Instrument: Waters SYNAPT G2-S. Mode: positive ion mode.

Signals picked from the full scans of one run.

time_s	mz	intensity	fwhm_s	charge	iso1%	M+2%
557	786.569	1.2e3	9	-	-	-
557	617.421	1.2e3	6	-	-	-
557	568.442	1.2e3	7	-	-	-
557	925.729	1.1e3	30	-	-	-
557	991.792	1.0e3	38	-	-	-
557	661.450	9.1e2	7	-	-	-
557	633.396	9.0e2	7	-	-	-
557	924.779	9.0e2	16	-	-	-
557	973.778	8.9e2	17	-	-	-
557	766.522	7.8e2	11	-	-	-
557	335.168	6.7e2	60	-	-	-
558	770.562	1.0e4	7	1	47	14
558	584.473	6.7e3	4	-	-	-
558	540.447	6.6e3	4	1	38	-
558	953.738	1.7e3	22	-	-	-
558	720.536	1.4e3	16	-	-	-
558	489.288	1.0e3	34	-	-	-
558	325.212	9.3e2	58	-	-	-
558	791.489	7.8e2	7	-	-	-
558	1046.800	7.4e2	15	-	-	-
558	737.549	6.5e2	16	-	-	-
558	1065.831	6.2e2	31	-	-	-
559	682.510	1.3e4	7	1	42	10
559	726.536	1.3e4	8	1	42	13
559	496.421	7.9e3	5	1	30	-
559	435.368	4.8e3	3	-	-	-
559	1030.776	4.7e3	43	-	-	-
559	665.483	2.3e3	5	1	38	-
559	550.427	1.9e3	7	1	29	-
559	511.361	1.7e3	7	-	-	-
559	709.512	1.4e3	12	1	49	57
559	1019.798	1.2e3	10	-	-	-
559	701.860	1.0e3	37	-	-	-
559	973.683	1.0e3	18	-	-	-
559	753.530	9.4e2	8	-	-	-
559	972.731	8.3e2	13	-	-	-
559	615.499	8.1e2	29	-	-	-
559	961.690	8.1e2	16	-	-	-
559	781.095	6.7e2	20	-	-	-
560	638.483	1.0e4	8	1	41	10
560	391.341	8.0e3	4	-	-	-
560	309.279	6.4e3	7	1	24	-
560	914.679	5.0e3	10	-	-	-
560	599.413	4.8e3	5	-	-	-
560	577.431	4.6e3	4	1	39	-
560	555.387	4.6e3	5	1	33	-
560	594.457	4.3e3	8	1	47	-
560	615.386	3.8e3	5	1	39	-
560	621.457	3.8e3	7	1	61	-
560	659.413	3.4e3	7	1	43	-
560	703.439	3.0e3	5	1	41	-
560	533.405	2.6e3	5	1	51	-
560	571.360	2.3e3	5	-	-	-
560	687.465	2.2e3	7	-	-	-
560	747.464	1.7e3	9	1	47	-
560	596.509	1.5e3	4	-	-	-
560	916.683	1.1e3	16	-	-	-
560	910.710	6.9e2	16	-	-	-
561	643.439	4.1e3	5	-	-	-
561	551.329	1.7e3	40	-	-	-
561	976.705	1.2e3	8	-	-	-
561	1038.818	9.7e2	47	1	63	-
561	978.695	7.5e2	12	-	-	-
562	981.772	2.7e3	36	-	-	-
562	838.660	1.9e3	16	-	-	-
562	722.550	1.5e3	15	2	76	-
562	1011.789	1.1e3	11	-	-	-
562	491.430	8.7e2	5	-	-	-
562	1013.792	8.3e2	6	-	-	-
562	759.525	6.9e2	20	-	-	-
562	733.538	6.6e2	5	-	-	-
562	583.405	6.1e2	31	-	-	-
563	999.692	2.1e4	41	1	62	31
563	1029.774	7.3e3	43	-	-	-
563	915.681	2.8e3	11	-	-	-
563	1017.711	2.0e3	36	-	-	-
563	909.710	1.5e3	17	-	-	-
563	996.777	1.4e3	8	-	-	-
563	447.404	1.1e3	4	-	-	-
563	998.779	9.6e2	17	-	-	-
563	1012.807	8.5e2	27	-	-	-
563	566.391	7.0e2	11	-	-	-
563	523.600	6.8e2	34	-	-	-
563	925.602	6.1e2	8	-	-	-
564	997.806	1.1e3	6	-	-	-
564	1047.792	7.9e2	8	-	-	-
564	775.531	7.9e2	6	-	-	-
564	738.564	6.4e2	9	-	-	-
565	870.652	7.9e3	12	1	54	18
565	904.692	2.0e3	6	-	-	-
565	988.711	1.4e3	31	-	-	-
565	679.560	8.6e2	17	-	-	-
565	1031.724	7.5e2	17	-	-	-
565	1026.813	7.3e2	27	-	-	-
565	763.550	6.6e2	10	-	-	-
566	978.763	5.3e4	39	1	60	19
566	388.394	7.6e3	7	1	27	-
566	982.792	4.9e3	32	1	50	23
566	635.487	2.6e3	12	2	71	-
566	967.793	2.4e3	36	-	-	-
